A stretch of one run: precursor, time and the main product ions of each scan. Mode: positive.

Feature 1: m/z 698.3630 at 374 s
(118.0672 0.052)|(129.0661 0.549)|(146.0603 0.952)|(147.0626 0.064)|(147.0771 0.216)|(198.1861 0.092)|(226.1805 0.466)|(227.1855 0.050)|(292.1286 0.782)|(293.1323 0.081)|(473.2028 0.055)|(517.3016 1.000)|(518.3096 0.231)|(698.3543 0.050)

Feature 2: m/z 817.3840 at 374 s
(120.0826 0.110)|(210.1493 0.101)|(260.0916 0.112)|(265.1191 0.485)|(290.1013 0.210)|(474.2612 0.958)|(475.2643 0.207)|(733.3443 0.501)|(734.3459 0.226)|(745.3455 0.181)|(763.3550 1.000)|(764.3603 0.520)|(799.3735 0.082)|(817.3781 0.098)

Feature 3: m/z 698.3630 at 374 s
(118.0645 0.038)|(129.0661 0.558)|(146.0600 1.000)|(147.0628 0.047)|(147.0764 0.210)|(198.1845 0.123)|(226.1807 0.497)|(227.1850 0.043)|(292.1299 0.789)|(293.1340 0.112)|(473.2043 0.065)|(517.3016 0.984)|(518.3067 0.232)|(698.3638 0.041)

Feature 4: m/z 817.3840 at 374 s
(210.1483 0.084)|(228.1034 0.065)|(260.0938 0.119)|(265.1185 0.478)|(290.1031 0.258)|(474.2620 1.000)|(475.2629 0.191)|(733.3445 0.537)|(734.3519 0.293)|(745.3461 0.128)|(746.3525 0.107)|(763.3557 0.938)|(764.3586 0.397)|(799.3729 0.081)

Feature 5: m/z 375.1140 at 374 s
(149.0226 0.255)|(154.1353 0.190)|(197.0401 0.941)|(197.0500 1.000)|(198.0426 0.307)|(209.0582 0.401)|(212.1465 0.474)|(217.1031 0.180)|(255.0593 0.179)|(255.0720 0.427)|(275.0972 0.186)|(294.1687 0.374)|(339.2054 0.214)|(358.2336 0.186)

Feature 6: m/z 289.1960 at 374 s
(83.0866 0.104)|(98.0604 0.929)|(99.0651 0.040)|(125.0714 0.771)|(126.0777 0.068)|(180.1387 0.878)|(181.1412 0.055)|(207.1500 1.000)|(208.1520 0.107)|(215.0864 0.218)|(216.0878 0.030)|(243.0795 0.202)|(260.0849 0.043)|(271.0771 0.081)

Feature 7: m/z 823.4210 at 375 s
(274.1189 0.079)|(411.1883 0.045)|(413.2431 0.035)|(437.1812 0.063)|(538.2303 0.051)|(556.2395 1.000)|(557.2429 0.189)|(805.4191 0.036)|(806.4094 0.036)|(823.4234 0.207)

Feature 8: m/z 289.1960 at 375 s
(83.0861 0.067)|(83.0914 0.039)|(98.0602 0.731)|(112.1101 0.036)|(125.0720 0.764)|(180.1389 0.890)|(181.1457 0.054)|(207.1497 1.000)|(208.1534 0.070)|(215.0866 0.149)|(243.0792 0.173)|(244.0795 0.052)|(244.0923 0.046)|(271.0763 0.036)

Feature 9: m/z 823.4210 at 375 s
(274.1189 0.080)|(393.1779 0.026)|(411.1891 0.027)|(413.2495 0.023)|(437.1803 0.071)|(538.2311 0.046)|(539.2247 0.024)|(556.2396 1.000)|(557.2442 0.246)|(805.4147 0.070)|(806.4119 0.035)|(823.4310 0.239)

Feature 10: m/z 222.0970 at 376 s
(147.0098 0.098)|(165.0714 0.105)|(166.0768 0.043)|(176.0642 0.068)|(177.0703 0.044)|(181.0655 0.042)|(191.0778 0.036)|(192.0824 0.055)|(205.0678 0.097)|(206.0965 0.259)|(207.1042 1.000)|(208.1069 0.134)|(208.1169 0.041)|(220.1133 0.114)

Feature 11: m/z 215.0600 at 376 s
(71.0127 0.504)|(87.0446 0.637)|(99.0074 0.507)|(111.0462 1.000)|(111.0547 0.393)|(115.0568 0.281)|(128.0597 0.253)|(128.0666 0.335)|(129.0493 0.281)|(129.0681 0.299)|(131.0813 0.311)|(132.0862 0.248)|(134.0983 0.471)|(171.0826 0.271)

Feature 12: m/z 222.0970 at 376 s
(147.0078 0.169)|(165.0202 0.028)|(165.0704 0.054)|(165.0787 0.053)|(176.0654 0.028)|(179.0891 0.030)|(191.0761 0.038)|(192.0802 0.058)|(205.0662 0.034)|(206.0959 0.212)|(207.1043 1.000)|(208.1086 0.157)|(220.1081 0.030)|(220.1204 0.047)

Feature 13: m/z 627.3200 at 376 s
(120.0814 0.964)|(146.0601 0.105)|(170.1187 0.563)|(277.1548 1.000)|(278.1574 0.168)|(289.1868 0.071)|(289.1991 0.048)|(315.1664 0.050)|(327.1369 0.048)|(369.1911 0.053)|(441.1728 0.053)|(446.2720 0.075)|(610.2949 0.050)|(627.3228 0.193)

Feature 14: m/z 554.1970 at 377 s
(149.0267 0.338)|(207.0619 0.268)|(207.0702 0.593)|(229.0490 0.444)|(232.0676 0.402)|(265.1086 1.000)|(295.1205 0.153)|(330.1460 0.743)|(345.1456 0.402)|(345.1568 0.124)|(363.1102 0.257)|(381.1195 0.140)|(522.2107 0.138)|(537.1942 0.264)

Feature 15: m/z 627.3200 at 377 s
(120.0797 0.732)|(142.1278 0.098)|(146.0590 0.113)|(170.1174 0.526)|(207.0647 0.269)|(207.0764 0.100)|(265.1043 0.170)|(277.1565 1.000)|(278.1593 0.095)|(289.2025 0.103)|(369.1953 0.207)|(413.1258 0.085)|(609.2833 0.094)|(610.2837 0.094)

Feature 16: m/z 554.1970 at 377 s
(114.0917 0.184)|(149.0275 0.261)|(207.0644 0.651)|(207.0775 0.229)|(229.0485 0.967)|(232.0721 0.419)|(265.1076 1.000)|(295.1220 0.268)|(330.1417 0.867)|(330.1578 0.232)|(341.1399 0.173)|(345.1305 0.184)|(345.1465 0.548)|(537.1948 0.206)

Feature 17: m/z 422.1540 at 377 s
(98.0239 0.733)|(116.0348 0.161)|(128.0705 0.079)|(149.0237 1.000)|(150.0280 0.102)|(156.0661 0.192)|(170.1185 0.184)|(174.0773 0.061)|(180.1029 0.307)|(198.1135 0.100)|(198.1592 0.056)|(207.0653 0.417)|(238.1446 0.130)|(256.1540 0.519)

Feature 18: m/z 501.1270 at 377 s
(135.0418 0.093)|(149.0248 0.485)|(157.0497 0.064)|(171.0053 0.153)|(179.0326 0.544)|(207.0656 0.686)|(208.0680 0.076)|(215.0589 0.038)|(229.0484 1.000)|(230.0495 0.099)|(230.0626 0.039)|(265.1096 0.079)|(421.2204 0.083)|(443.1045 0.051)

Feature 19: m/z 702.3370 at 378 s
(146.0607 0.086)|(207.0679 0.039)|(220.1697 0.097)|(248.1643 0.055)|(274.1206 0.287)|(292.1311 0.117)|(293.1154 0.061)|(310.1413 0.068)|(393.1437 0.093)|(438.1596 0.031)|(455.1928 1.000)|(456.1947 0.239)|(684.3503 0.030)|(702.3403 0.183)

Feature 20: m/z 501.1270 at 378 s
(149.0226 0.413)|(149.0296 0.214)|(149.0350 0.079)|(157.0510 0.094)|(171.0064 0.123)|(179.0310 0.473)|(179.0382 0.173)|(207.0650 0.662)|(229.0483 1.000)|(230.0524 0.110)|(265.1079 0.096)|(273.0997 0.072)|(421.2110 0.069)|(457.2603 0.076)

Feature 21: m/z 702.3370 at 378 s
(146.0634 0.115)|(207.0668 0.051)|(220.1726 0.151)|(248.1638 0.045)|(274.1188 0.318)|(282.1089 0.054)|(292.1323 0.150)|(293.1213 0.096)|(310.1390 0.074)|(438.1698 0.051)|(455.1923 1.000)|(456.1931 0.204)|(684.3403 0.046)|(685.3380 0.047)

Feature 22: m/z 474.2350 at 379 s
(103.0545 0.046)|(118.0663 0.035)|(120.0811 1.000)|(121.0842 0.056)|(146.0604 0.270)|(153.1277 0.022)|(177.1035 0.034)|(182.1541 0.376)|(183.1587 0.027)|(203.0825 0.038)|(208.0994 0.023)|(210.1503 0.123)|(247.1081 0.070)|(265.1143 0.077)

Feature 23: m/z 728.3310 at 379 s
(110.0711 0.045)|(156.0774 0.254)|(319.1409 0.009)|(341.1266 0.009)|(353.1953 0.008)|(376.1636 0.133)|(377.1671 0.022)|(402.1412 0.018)|(410.2127 0.008)|(493.2208 0.015)|(710.3337 0.034)|(710.3560 0.016)|(711.3334 0.016)|(728.3410 1.000)

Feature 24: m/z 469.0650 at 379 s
(114.0905 0.810)|(149.0230 0.531)|(149.0309 0.340)|(160.0769 0.573)|(204.9804 0.347)|(207.0651 1.000)|(210.1516 0.362)|(215.0607 0.546)|(265.1108 0.838)|(295.1263 0.262)|(335.1116 0.328)|(370.1465 0.293)|(388.1515 0.735)|(388.1649 0.281)

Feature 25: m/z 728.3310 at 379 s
(110.0724 0.167)|(156.0772 1.000)|(203.0826 0.081)|(207.0627 0.082)|(229.0493 0.055)|(319.1499 0.055)|(376.1627 0.695)|(377.1646 0.080)|(402.1462 0.077)|(493.2260 0.074)|(619.3005 0.056)|(675.3656 0.057)|(710.3370 0.228)|(711.3443 0.125)

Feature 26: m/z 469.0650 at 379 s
(100.1120 0.282)|(114.0904 1.000)|(149.0236 0.664)|(160.0723 0.585)|(207.0676 0.690)|(215.0532 0.373)|(215.0657 0.278)|(265.1113 0.953)|(305.1017 0.412)|(321.0958 0.280)|(353.1566 0.334)|(388.1335 0.258)|(388.1545 0.484)|(452.2837 0.231)

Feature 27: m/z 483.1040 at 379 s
(149.0236 0.240)|(171.0060 0.109)|(207.0657 0.397)|(208.0688 0.028)|(229.0475 1.000)|(230.0525 0.079)|(295.1193 0.026)|(367.1165 0.030)

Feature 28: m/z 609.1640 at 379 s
(207.0659 0.292)|(229.0495 0.256)|(229.0639 0.197)|(247.0999 0.102)|(269.1018 0.268)|(381.1197 0.103)|(403.1015 1.000)|(404.1125 0.084)|(435.1269 0.722)|(436.1309 0.115)|(453.1625 0.088)|(475.1638 0.127)|(493.1698 0.203)|(563.1866 0.156)

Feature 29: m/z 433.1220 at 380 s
(149.0238 1.000)|(149.0315 0.277)|(161.0598 0.313)|(207.0617 0.565)|(207.0708 0.306)|(219.0993 0.325)|(223.1015 0.244)|(255.0786 0.291)|(265.1060 0.772)|(265.1181 0.316)|(344.2196 0.269)|(351.1829 0.285)|(351.2264 0.208)|(388.2164 0.174)

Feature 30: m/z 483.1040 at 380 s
(149.0241 0.198)|(171.0059 0.090)|(193.0443 0.020)|(207.0655 0.354)|(208.0679 0.039)|(215.0592 0.022)|(229.0480 1.000)|(230.0513 0.087)|(251.0917 0.169)|(295.1174 0.045)|(317.0995 0.027)|(335.1125 0.081)|(335.1306 0.026)|(367.1209 0.021)

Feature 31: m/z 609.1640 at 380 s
(207.0631 0.239)|(229.0460 0.207)|(229.0680 0.139)|(247.0966 0.210)|(265.1100 0.298)|(269.1010 0.314)|(381.1180 0.232)|(403.1016 1.000)|(404.1119 0.119)|(435.1273 0.868)|(436.1326 0.113)|(463.1183 0.225)|(493.1677 0.144)|(563.1780 0.129)

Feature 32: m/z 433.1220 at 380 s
(129.0736 0.194)|(149.0221 0.618)|(149.0311 0.207)|(173.0624 0.147)|(207.0668 1.000)|(219.0970 0.233)|(219.1091 0.182)|(255.0625 0.190)|(265.1047 0.200)|(265.1187 0.208)|(300.0743 0.136)|(351.1270 0.163)|(351.1760 0.306)|(351.2475 0.136)

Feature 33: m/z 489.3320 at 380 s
(149.0236 0.146)|(151.1119 0.200)|(184.1323 0.180)|(207.0657 0.568)|(242.1750 0.131)|(265.1108 0.234)|(266.1096 0.181)|(303.2318 0.232)|(355.2676 0.251)|(375.2615 0.171)|(435.3295 0.137)|(453.3385 0.477)|(471.3477 1.000)|(472.3540 0.201)

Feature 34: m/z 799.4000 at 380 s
(116.0702 0.047)|(166.0898 0.041)|(177.1106 0.027)|(188.1023 0.035)|(207.0666 0.055)|(210.1192 0.053)|(274.1202 0.111)|(389.1859 0.033)|(437.1836 0.481)|(438.1877 0.086)|(552.2466 1.000)|(553.2489 0.254)|(684.3353 0.036)|(782.3807 0.025)

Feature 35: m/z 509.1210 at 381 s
(149.0237 0.677)|(207.0646 0.823)|(229.0485 0.237)|(265.1021 0.316)|(265.1231 0.175)|(273.1028 0.246)|(360.2751 0.177)|(362.2083 0.246)|(368.9730 1.000)|(380.8260 0.167)|(427.0169 0.259)|(445.2833 0.195)|(491.2681 0.308)|(500.8628 0.227)

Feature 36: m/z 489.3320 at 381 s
(131.0875 0.252)|(149.0273 0.526)|(184.1328 0.494)|(184.1420 0.259)|(207.0649 1.000)|(208.0708 0.361)|(242.1708 0.257)|(242.1833 0.289)|(265.1097 0.851)|(266.1098 0.514)|(324.2599 0.281)|(355.2684 0.268)|(453.3365 0.694)|(471.3537 0.821)

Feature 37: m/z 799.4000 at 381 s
(116.0695 0.038)|(166.0887 0.034)|(207.0657 0.211)|(208.0709 0.037)|(210.1150 0.031)|(274.1203 0.083)|(437.1829 0.468)|(438.1877 0.087)|(552.2457 1.000)|(553.2485 0.229)|(684.3423 0.031)|(685.3495 0.051)|(781.4028 0.037)|(799.4064 0.186)

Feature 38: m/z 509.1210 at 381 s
(149.0270 0.888)|(155.0808 0.225)|(207.0604 0.228)|(207.0694 0.355)|(265.1081 0.296)|(290.1748 0.225)|(363.6805 0.259)|(364.9756 0.324)|(368.9742 1.000)|(370.9760 0.228)|(376.1007 0.259)|(378.0259 0.369)|(465.3067 0.216)|(481.3249 0.211)

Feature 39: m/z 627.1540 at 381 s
(149.0245 0.221)|(189.0574 0.044)|(207.0659 0.226)|(265.1080 1.000)|(266.1142 0.114)|(363.0786 0.056)|(375.1087 0.070)|(403.1001 0.638)|(404.1066 0.041)|(413.1283 0.124)|(479.1551 0.045)|(511.1591 0.137)

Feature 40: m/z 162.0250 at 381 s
(65.0393 1.000)|(75.0259 0.137)|(77.0448 0.034)|(91.0533 0.028)|(93.0337 0.178)|(93.0402 0.043)|(103.0196 0.047)|(115.0608 0.075)|(116.0615 0.034)|(117.0631 0.047)|(121.0268 0.187)|(121.0336 0.114)|(122.0311 0.029)|(122.0364 0.044)

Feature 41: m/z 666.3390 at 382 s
(146.0590 0.255)|(207.0667 0.289)|(265.1079 0.402)|(269.1059 0.252)|(355.0815 0.613)|(461.1380 0.220)|(461.1599 0.251)|(466.2120 1.000)|(621.3427 0.325)

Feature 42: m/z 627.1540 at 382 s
(149.0235 0.163)|(207.0610 0.075)|(207.0693 0.178)|(265.1083 1.000)|(266.1125 0.112)|(363.0670 0.075)|(375.1038 0.057)|(403.1007 0.634)|(404.1083 0.101)|(413.1277 0.068)|(479.1554 0.037)|(511.1585 0.157)|(512.1689 0.040)|(609.1639 0.047)

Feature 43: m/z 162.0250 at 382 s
(65.0388 1.000)|(73.0103 0.051)|(75.0235 0.287)|(75.0296 0.091)|(76.0323 0.040)|(79.0526 0.049)|(89.0468 0.044)|(90.0403 0.042)|(93.0345 0.062)|(103.0175 0.037)|(103.0215 0.070)|(117.0583 0.058)|(121.0285 0.381)|(121.0351 0.162)

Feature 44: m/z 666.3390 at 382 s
(146.0610 0.250)|(207.0657 0.829)|(207.0784 0.263)|(259.1461 1.000)|(260.1501 0.741)|(265.1096 0.635)|(295.1588 0.277)|(296.1679 0.312)|(355.0857 0.929)|(461.1458 0.224)|(466.2081 0.577)|(621.3340 0.217)|(648.3481 0.236)|(649.3460 0.457)

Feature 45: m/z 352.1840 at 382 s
(108.0455 0.041)|(161.0968 0.033)|(178.1227 1.000)|(179.1265 0.068)|(206.1189 0.315)|(207.1212 0.032)|(224.1298 0.172)|(234.1140 0.117)|(252.1239 0.123)|(288.1959 0.049)|(306.2101 0.128)|(316.1946 0.087)|(334.2019 0.408)|(335.2056 0.070)

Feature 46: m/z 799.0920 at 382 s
(149.0224 0.097)|(150.0296 0.035)|(207.0665 1.000)|(208.0711 0.080)|(368.9699 0.045)|(427.0148 0.099)|(437.1903 0.126)|(552.2458 0.235)|(553.2478 0.065)|(633.0663 0.069)|(634.0678 0.039)|(781.0853 0.179)|(782.0859 0.044)|(799.0961 0.421)

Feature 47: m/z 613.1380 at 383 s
(149.0218 0.110)|(189.1659 0.049)|(193.0500 0.041)|(207.0667 0.308)|(215.0329 0.195)|(229.0481 1.000)|(251.0911 0.155)|(265.1100 0.348)|(341.0712 0.039)|(399.1069 0.252)|(399.1265 0.084)|(419.3345 0.089)|(437.3439 0.052)|(595.1419 0.038)

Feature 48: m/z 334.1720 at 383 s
(107.0906 0.074)|(108.0438 0.125)|(149.0245 0.433)|(150.1038 0.071)|(160.1118 0.124)|(178.1248 1.000)|(188.1050 0.081)|(206.1133 0.127)|(206.1235 0.203)|(234.1124 0.101)|(252.1629 0.187)|(253.1175 0.095)|(317.2219 0.082)|(320.0120 0.076)

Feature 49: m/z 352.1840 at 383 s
(108.0461 0.061)|(178.1232 1.000)|(179.1275 0.057)|(188.1160 0.027)|(206.1193 0.293)|(207.1205 0.029)|(224.1317 0.182)|(234.1134 0.144)|(252.1254 0.153)|(260.2044 0.028)|(306.2074 0.155)|(316.1923 0.097)|(334.2045 0.438)|(335.2066 0.076)

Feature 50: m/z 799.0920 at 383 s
(149.0268 0.114)|(207.0658 1.000)|(208.0716 0.069)|(274.1211 0.053)|(427.0142 0.227)|(437.1803 0.101)|(437.1964 0.047)|(552.2308 0.043)|(552.2501 0.143)|(633.0773 0.085)|(780.0869 0.040)|(781.0820 0.145)|(782.0920 0.093)|(799.0983 0.589)

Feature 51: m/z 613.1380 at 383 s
(149.0262 0.142)|(171.0075 0.052)|(189.1663 0.050)|(193.0517 0.061)|(207.0638 0.160)|(207.0756 0.108)|(208.0707 0.046)|(215.0308 0.121)|(229.0486 1.000)|(230.0507 0.074)|(251.0917 0.199)|(265.1096 0.354)|(399.1057 0.133)|(437.3399 0.036)

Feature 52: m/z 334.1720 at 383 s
(135.0798 0.155)|(149.0218 0.643)|(149.0317 0.169)|(161.0981 0.130)|(178.1239 1.000)|(179.1249 0.131)|(206.1149 0.137)|(206.1239 0.235)|(207.1173 0.133)|(235.1141 0.136)|(252.1606 0.695)|(252.1921 0.124)|(253.1120 0.210)|(277.1452 0.173)

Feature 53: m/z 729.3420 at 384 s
(120.0817 0.037)|(136.0779 0.085)|(146.0614 0.137)|(222.1506 0.055)|(240.1587 0.066)|(281.1306 0.147)|(309.1247 1.000)|(310.1225 0.049)|(310.1353 0.043)|(345.1442 0.112)|(371.1260 0.063)|(490.1973 0.750)|(491.2029 0.142)|(729.3404 0.090)

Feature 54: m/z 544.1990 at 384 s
(87.0467 0.023)|(149.0237 0.174)|(149.0339 0.030)|(189.0568 0.072)|(207.0662 0.283)|(247.0974 0.032)|(297.0434 0.075)|(344.1897 0.023)|(355.0790 0.257)|(355.0932 0.154)|(356.0837 0.064)|(413.1248 1.000)|(414.1263 0.174)|(526.2091 0.040)

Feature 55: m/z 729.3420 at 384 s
(136.0754 0.068)|(146.0600 0.189)|(146.0681 0.049)|(222.1516 0.060)|(240.1595 0.093)|(281.1300 0.159)|(309.1239 1.000)|(310.1281 0.141)|(345.1461 0.144)|(367.2069 0.044)|(371.1269 0.077)|(445.1740 0.048)|(490.1992 0.860)|(491.2071 0.229)

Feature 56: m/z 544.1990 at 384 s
(86.1027 0.081)|(87.0472 0.075)|(149.0264 0.267)|(189.0559 0.084)|(207.0667 0.507)|(208.0720 0.063)|(247.0945 0.063)|(297.0418 0.063)|(355.0777 0.336)|(355.0941 0.293)|(380.6692 0.083)|(413.1279 1.000)|(414.1311 0.181)|(544.1995 0.088)

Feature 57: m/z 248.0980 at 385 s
(77.0389 0.085)|(79.0531 0.041)|(79.0593 0.048)|(105.0337 0.166)|(121.0315 0.184)|(123.0480 0.103)|(149.0242 1.000)|(150.0246 0.043)|(150.0321 0.033)|(166.0517 0.426)|(205.0936 0.070)|(207.0850 0.031)|(218.0943 0.039)|(232.1112 0.034)

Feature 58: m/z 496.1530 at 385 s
(149.0236 0.362)|(189.0558 0.168)|(193.0459 0.149)|(193.0558 0.172)|(207.0675 0.413)|(208.0708 0.272)|(209.0752 0.127)|(251.0935 0.519)|(265.1075 0.835)|(266.1130 1.000)|(267.1132 0.500)|(268.1182 0.713)|(425.2718 0.105)|(438.1312 0.117)

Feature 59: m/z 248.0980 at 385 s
(79.0552 0.157)|(105.0354 0.289)|(105.0403 0.117)|(105.0664 0.065)|(121.0283 0.068)|(121.0349 0.120)|(123.0467 0.120)|(147.1158 0.062)|(149.0238 1.000)|(150.0188 0.076)|(150.0296 0.150)|(166.0474 0.232)|(166.0578 0.185)|(202.0862 0.083)

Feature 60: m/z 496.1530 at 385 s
(149.0244 0.499)|(149.0329 0.130)|(189.0577 0.146)|(193.0468 0.132)|(207.0672 0.480)|(208.0717 0.236)|(209.0745 0.127)|(251.0943 1.000)|(265.1078 0.671)|(265.1185 0.331)|(266.1115 0.729)|(267.1109 0.262)|(267.1219 0.209)|(268.1172 0.627)

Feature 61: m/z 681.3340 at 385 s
(146.0613 0.544)|(207.0629 0.052)|(207.0736 0.057)|(222.1857 0.073)|(229.0518 0.061)|(233.0928 1.000)|(234.0948 0.056)|(265.1156 0.090)|(268.1893 0.142)|(295.0968 0.083)|(369.1462 0.057)|(414.1673 0.771)|(415.1747 0.192)|(663.3361 0.070)

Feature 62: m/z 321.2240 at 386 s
(95.0610 0.388)|(96.0696 0.042)|(139.1226 0.030)|(151.1241 0.136)|(165.1386 0.027)|(177.1411 0.030)|(205.1736 0.025)|(275.2461 0.020)|(303.2451 1.000)|(304.2474 0.135)

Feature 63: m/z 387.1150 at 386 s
(100.1121 0.047)|(148.9864 0.194)|(207.0711 0.041)|(215.1228 0.036)|(229.1108 0.035)|(255.0860 0.040)|(259.1971 0.036)|(283.0801 1.000)|(284.0777 0.044)|(284.0913 0.053)|(287.1460 0.464)|(306.1505 0.049)|(306.2047 0.032)|(346.1769 0.034)

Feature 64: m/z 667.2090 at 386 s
(147.0654 0.195)|(149.0241 0.177)|(207.0649 0.366)|(210.1528 0.320)|(221.0971 0.510)|(229.0533 1.000)|(265.1101 0.601)|(269.0982 0.642)|(269.1127 0.256)|(421.1079 0.788)|(455.2300 0.160)|(461.1403 0.230)|(649.3229 0.167)|(662.3878 0.165)

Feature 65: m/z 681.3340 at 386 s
(118.0701 0.084)|(146.0614 0.515)|(222.1844 0.170)|(229.0513 0.063)|(233.0941 0.944)|(234.0971 0.149)|(240.1984 0.057)|(249.0913 0.063)|(265.1109 0.105)|(268.1912 0.156)|(295.0919 0.062)|(369.1482 0.073)|(414.1671 1.000)|(415.1685 0.182)

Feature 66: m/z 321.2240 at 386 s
(95.0606 0.375)|(151.1211 0.056)|(151.1309 0.041)|(303.2437 1.000)|(304.2477 0.120)

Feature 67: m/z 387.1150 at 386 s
(99.0437 0.051)|(114.0914 0.046)|(148.9856 0.256)|(149.0236 0.029)|(197.0449 0.030)|(207.0672 0.033)|(215.1267 0.075)|(225.0366 0.059)|(283.0798 1.000)|(284.0800 0.051)|(287.1477 0.362)|(288.1461 0.046)|(288.1928 0.049)|(306.2061 0.051)

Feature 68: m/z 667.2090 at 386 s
(129.1045 0.232)|(146.0598 0.414)|(149.0325 0.228)|(207.0700 0.452)|(210.1474 0.240)|(221.0920 0.584)|(229.0428 0.393)|(229.0525 1.000)|(265.1094 0.758)|(269.1006 0.554)|(310.1872 0.267)|(421.1139 0.767)|(456.2363 0.674)|(461.1458 0.877)

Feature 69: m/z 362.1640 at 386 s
(99.0053 0.021)|(121.0277 0.045)|(149.0244 0.615)|(150.0277 0.023)|(204.0659 0.271)|(205.1026 0.058)|(207.0656 1.000)|(208.0707 0.053)

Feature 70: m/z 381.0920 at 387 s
(99.0086 0.048)|(117.0706 0.073)|(121.0254 0.061)|(121.0337 0.047)|(149.0234 1.000)|(150.0266 0.070)|(157.0492 0.058)|(189.0555 0.122)|(205.1021 0.132)|(207.0653 0.185)|(207.0750 0.085)|(231.1171 0.060)|(363.2626 0.102)|(364.2703 0.053)

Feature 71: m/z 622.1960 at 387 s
(109.1061 0.022)|(149.0222 0.247)|(157.0502 0.251)|(175.0620 0.153)|(207.0663 0.926)|(208.0695 0.061)|(229.0459 0.037)|(265.1079 1.000)|(266.1094 0.133)|(300.2466 0.045)|(381.1174 0.263)|(382.1162 0.024)|(382.1302 0.037)|(605.3230 0.022)

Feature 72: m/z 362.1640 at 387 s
(121.0313 0.047)|(149.0235 0.602)|(204.0656 0.251)|(205.1019 0.027)|(207.0657 1.000)|(208.0700 0.077)|(280.1214 0.029)

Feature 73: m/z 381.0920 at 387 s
(121.0303 0.060)|(149.0240 1.000)|(150.0245 0.049)|(150.0338 0.045)|(157.0502 0.058)|(189.0563 0.122)|(205.1005 0.094)|(207.0668 0.272)|(217.0978 0.041)|(231.1167 0.044)|(241.1015 0.039)|(247.0989 0.034)|(363.2632 0.172)|(363.3034 0.040)

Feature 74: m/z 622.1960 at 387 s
(89.0228 0.023)|(149.0236 0.219)|(150.0289 0.045)|(157.0500 0.155)|(175.0603 0.143)|(175.0687 0.053)|(207.0660 1.000)|(208.0714 0.132)|(265.1075 0.846)|(265.1276 0.047)|(266.1119 0.115)|(300.2469 0.039)|(381.1196 0.230)|(382.1231 0.050)

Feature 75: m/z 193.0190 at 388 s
(65.0392 0.121)|(93.0343 0.053)|(121.0286 1.000)|(122.0313 0.023)|(149.0236 0.953)|(150.0267 0.045)

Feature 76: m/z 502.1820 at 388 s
(207.0651 0.030)|(305.1013 0.117)|(331.1158 0.243)|(332.1215 0.022)|(345.0616 0.026)|(403.1003 1.000)|(404.1060 0.170)|(444.1681 0.021)

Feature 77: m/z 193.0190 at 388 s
(65.0387 0.109)|(93.0331 0.042)|(121.0287 1.000)|(122.0336 0.049)|(149.0237 0.949)|(150.0256 0.055)

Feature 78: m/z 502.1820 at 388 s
(207.0735 0.033)|(305.1003 0.082)|(331.1152 0.189)|(332.1195 0.021)|(403.1005 1.000)|(404.1070 0.149)

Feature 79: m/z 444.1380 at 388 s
(149.0255 0.103)|(150.0308 0.037)|(171.0055 0.126)|(207.0648 0.077)|(207.0762 0.058)|(220.1004 0.035)|(229.0483 0.185)|(234.1148 0.164)|(247.0597 0.096)|(273.0753 0.774)|(274.0799 0.136)|(345.0605 1.000)|(346.0653 0.090)|(426.2767 0.038)

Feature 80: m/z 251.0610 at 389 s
(121.0292 0.239)|(135.1180 0.026)|(149.0233 1.000)|(150.0276 0.060)|(178.0779 0.031)|(193.0506 0.164)|(195.1037 0.033)|(207.0633 0.030)|(208.1185 0.059)|(209.1212 0.068)|(222.1270 0.041)|(223.1391 0.028)|(236.1473 0.029)|(237.1527 0.112)

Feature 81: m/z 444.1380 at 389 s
(149.0238 0.255)|(171.0059 0.197)|(193.0497 0.170)|(194.0555 0.078)|(207.0634 0.246)|(207.0782 0.089)|(220.0946 0.114)|(229.0465 0.444)|(234.1120 0.103)|(247.0560 0.084)|(273.0755 1.000)|(274.0768 0.095)|(345.0594 0.858)|(346.0634 0.077)

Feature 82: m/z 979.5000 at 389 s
(711.4068 0.005)|(720.3301 0.009)|(805.3933 0.006)|(826.7705 0.006)|(838.4021 0.008)|(867.2538 0.005)|(899.3872 0.007)|(979.4875 1.000)

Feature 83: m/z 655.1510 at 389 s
(120.0812 0.427)|(129.0602 0.438)|(146.0629 0.464)|(149.0246 0.851)|(207.0636 0.691)|(247.0957 0.418)|(266.1105 0.459)|(294.0832 0.374)|(348.0111 0.475)|(349.1512 0.396)|(350.1290 0.369)|(365.1225 0.971)|(411.7118 0.506)|(513.1404 1.000)

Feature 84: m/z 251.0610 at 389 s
(121.0290 0.279)|(149.0236 1.000)|(150.0263 0.061)|(193.0498 0.092)|(193.0598 0.064)|(194.0545 0.041)|(196.1212 0.037)|(208.1116 0.117)|(209.1196 0.051)|(209.1331 0.026)|(210.1256 0.027)|(222.1233 0.058)|(236.1470 0.097)|(237.1539 0.146)

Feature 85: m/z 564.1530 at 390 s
(149.0238 0.221)|(207.0657 1.000)|(208.0690 0.089)|(208.0790 0.031)|(355.0823 0.070)|(381.1191 0.035)|(413.1235 0.464)|(414.1277 0.073)

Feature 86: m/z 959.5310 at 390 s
(233.1910 0.061)|(381.3131 0.034)|(421.3464 0.317)|(422.3508 0.071)|(439.3571 1.000)|(440.3605 0.280)|(457.3705 0.054)|(597.3804 0.208)|(598.3979 0.033)|(615.3901 0.158)|(616.3929 0.064)|(633.4018 0.041)|(813.4644 0.098)|(814.4675 0.033)

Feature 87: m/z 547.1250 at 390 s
(149.0238 0.513)|(150.0296 0.027)|(189.0563 0.028)|(207.0658 1.000)|(208.0704 0.091)|(265.1110 0.024)|(297.0386 0.025)|(355.0821 0.075)|(413.1245 0.265)|(414.1278 0.065)

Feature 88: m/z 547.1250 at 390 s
(149.0239 0.518)|(150.0290 0.039)|(207.0657 1.000)|(208.0707 0.103)|(265.1086 0.032)|(355.0815 0.085)|(413.1249 0.312)|(414.1252 0.045)

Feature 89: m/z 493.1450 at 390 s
(149.0236 0.062)|(189.0568 0.028)|(207.0655 0.210)|(229.0645 0.454)|(265.1079 1.000)|(266.1112 0.109)|(269.0997 0.030)|(327.1428 0.074)|(435.1279 0.141)

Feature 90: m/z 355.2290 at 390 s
(83.0863 0.133)|(98.0249 1.000)|(116.0347 0.247)|(149.0260 0.453)|(156.0674 0.130)|(170.1167 0.331)|(180.1025 0.666)|(198.1166 0.380)|(207.0601 0.105)|(228.1654 0.144)|(238.1438 0.153)|(256.1568 0.553)|(297.0363 0.208)|(297.0471 0.357)

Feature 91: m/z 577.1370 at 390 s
(120.0817 0.185)|(179.0315 0.534)|(179.0412 0.212)|(207.0663 0.435)|(215.0525 0.270)|(229.0511 0.213)|(247.0991 0.188)|(265.1083 0.379)|(363.1078 1.000)|(385.0907 0.471)|(413.1244 0.588)|(461.1376 0.179)|(473.1046 0.183)|(479.1602 0.282)

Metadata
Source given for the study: cover crops
Preparation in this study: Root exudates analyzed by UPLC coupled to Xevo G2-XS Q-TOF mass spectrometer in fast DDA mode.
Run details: material: root exudate
Data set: CoverCrop RootExudates LCMS/MS DDA
Repository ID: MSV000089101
